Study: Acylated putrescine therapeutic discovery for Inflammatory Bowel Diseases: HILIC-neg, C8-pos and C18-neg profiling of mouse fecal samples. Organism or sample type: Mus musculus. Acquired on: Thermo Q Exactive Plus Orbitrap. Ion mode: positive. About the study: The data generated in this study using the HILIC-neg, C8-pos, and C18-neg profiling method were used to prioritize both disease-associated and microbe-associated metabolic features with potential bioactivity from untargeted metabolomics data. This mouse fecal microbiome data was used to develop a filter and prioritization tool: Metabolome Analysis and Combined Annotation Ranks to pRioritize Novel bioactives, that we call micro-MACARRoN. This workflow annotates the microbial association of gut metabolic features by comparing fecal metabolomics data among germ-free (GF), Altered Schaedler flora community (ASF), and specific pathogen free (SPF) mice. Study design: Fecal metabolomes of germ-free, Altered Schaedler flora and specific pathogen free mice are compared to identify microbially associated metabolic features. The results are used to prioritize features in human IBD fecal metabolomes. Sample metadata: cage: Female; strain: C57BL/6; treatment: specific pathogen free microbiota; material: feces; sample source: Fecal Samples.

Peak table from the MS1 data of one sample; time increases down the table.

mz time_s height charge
237.160 37 5.5e5 -
361.244 37 4.9e5 -
265.191 37 4.7e5 -
291.070 37 4.3e5 -
226.108 37 4.2e5 -
291.134 37 3.9e5 -
223.144 37 3.9e5 -
252.171 37 3.2e5 -
284.149 37 3.1e5 -
296.149 37 3.1e5 -
317.149 37 1.4e6 1
287.142 37 1.2e6 1
281.186 37 9.6e5 1
368.218 37 8.9e5 -
273.144 37 7.7e5 -
283.165 37 7.7e5 -
240.123 37 7.0e5 -
337.176 37 7.0e5 -
311.197 37 7.0e5 1
306.181 37 6.7e5 -
241.155 37 5.1e5 -
254.186 37 4.7e5 -
330.155 37 3.2e5 -
284.197 38 1.5e6 -
269.149 38 1.4e6 -
494.210 38 6.0e5 -
230.139 38 5.8e5 -
248.149 38 4.0e5 -
251.139 38 3.9e5 -
297.085 38 3.9e5 -
297.181 38 3.8e5 -
258.145 38 3.3e5 -
327.192 38 3.2e5 -
280.166 38 3.1e5 -
225.123 38 1.2e6 -
237.084 38 9.8e5 -
261.095 38 9.6e5 -
259.129 38 8.2e5 -
333.144 38 7.0e5 -
275.075 38 5.8e5 -
